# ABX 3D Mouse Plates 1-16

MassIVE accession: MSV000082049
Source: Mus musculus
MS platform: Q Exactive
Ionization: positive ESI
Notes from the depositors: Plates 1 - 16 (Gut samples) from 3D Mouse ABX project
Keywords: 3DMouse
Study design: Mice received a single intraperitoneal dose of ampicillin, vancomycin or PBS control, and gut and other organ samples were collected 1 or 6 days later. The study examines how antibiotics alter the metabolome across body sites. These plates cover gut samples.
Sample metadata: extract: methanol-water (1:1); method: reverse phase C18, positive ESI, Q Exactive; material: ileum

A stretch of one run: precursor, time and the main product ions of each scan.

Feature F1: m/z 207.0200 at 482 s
84.946 1
113.963 2
115.964 100
116.972 7
133.975 41
138.980 1
142.975 1
156.991 5
165.114 1
165.991 5
184.002 10
207.018 1

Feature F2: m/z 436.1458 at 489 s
113.000 39
116.972 23
116.985 12
131.000 11
145.016 16
158.995 24
167.037 9
169.026 57
173.011 46
174.990 41
177.006 31
181.053 15
185.011 12
187.026 14
189.006 50
191.021 13
195.068 11
199.026 9
203.021 14
209.083 14
313.168 33
331.178 100
349.189 60
354.191 14
367.200 17
372.206 10
395.122 16
413.131 13

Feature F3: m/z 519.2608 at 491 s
90.976 5
91.928 9
101.128 5
104.107 12
129.908 7
159.812 6
201.836 7
220.916 7
313.068 7
519.262 100

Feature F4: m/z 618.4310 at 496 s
55.935 33
71.930 8
72.937 21
90.948 28
125.961 7
129.971 18
131.987 20
133.966 16
151.977 38
155.986 7
165.971 7
170.002 7
173.997 6
183.983 7
238.065 33
242.061 9
251.073 24
252.082 35
255.068 17
256.075 34
265.088 7
266.097 8
269.084 23
270.091 25
283.099 9
334.159 32
336.175 100
368.166 7

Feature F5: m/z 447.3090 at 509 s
91.930 11
94.932 7
98.984 11
155.010 28
183.042 37
184.197 7
398.770 7
447.307 100

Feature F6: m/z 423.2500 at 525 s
116.972 27
116.985 11
131.000 20
143.000 8
145.016 20
155.036 8
157.016 8
158.995 29
167.037 8
170.995 8
173.011 44
174.990 77
177.006 41
181.052 19
184.074 26
185.011 26
185.047 9
187.027 27
189.006 81
191.022 11
195.068 10
199.026 22
203.022 34
209.084 8
217.038 7
341.199 40
359.209 100
377.221 29

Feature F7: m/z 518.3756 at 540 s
201.823 7
216.204 7
305.130 33
361.192 100
417.257 52
473.319 33
499.147 7

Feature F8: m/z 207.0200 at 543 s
74.938 1
84.946 1
102.956 1
113.964 5
114.966 2
115.964 100
116.972 6
131.974 3
132.976 2
133.975 42
138.980 1
142.975 2
156.991 6
165.114 2
165.991 6
184.002 11
207.018 1

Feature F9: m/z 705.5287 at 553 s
86.097 10
125.000 5
184.073 100
185.077 19
186.078 4
258.041 1
367.248 1
705.528 2

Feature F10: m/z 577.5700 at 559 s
57.070 3
67.054 3
69.070 3
81.070 9
82.065 4
95.086 3
97.102 3
110.012 2
252.269 9
264.268 100
265.272 26
282.279 12
359.945 2
412.266 3

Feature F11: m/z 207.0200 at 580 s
83.061 1
102.956 1
113.964 4
115.964 100
116.972 5
133.975 42
138.980 1
148.087 2
156.991 8
165.114 4
165.991 6
166.097 2
184.002 13

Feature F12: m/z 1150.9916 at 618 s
52.995 3
91.931 3
112.919 3
168.816 3
389.189 3
560.501 100
561.505 14
612.107 3
613.483 30
748.596 5

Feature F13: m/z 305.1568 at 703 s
80.050 5
90.977 13
164.088 3
166.923 3
305.157 100

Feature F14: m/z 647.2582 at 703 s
64.037 5
65.057 5
72.911 5
142.939 25
153.152 7
164.921 100
219.775 6
225.202 6
232.908 42
253.843 6
356.295 6
365.774 6
387.012 7

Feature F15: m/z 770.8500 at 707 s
90.977 49
158.964 54
226.952 100
227.955 2
294.939 4
362.927 14
430.914 6

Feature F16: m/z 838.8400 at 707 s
90.977 42
158.964 50
226.952 100
227.955 2
294.938 5
362.927 19
430.914 11

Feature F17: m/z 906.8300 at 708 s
90.977 41
91.928 1
158.964 44
226.952 100
227.954 1
294.940 5
306.892 1
362.927 16
430.915 12

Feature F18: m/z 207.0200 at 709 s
74.937 1
84.946 1
102.956 2
115.964 100
116.972 7
133.975 40
134.971 1
138.980 2
142.975 2
156.991 6
165.991 6
184.001 11
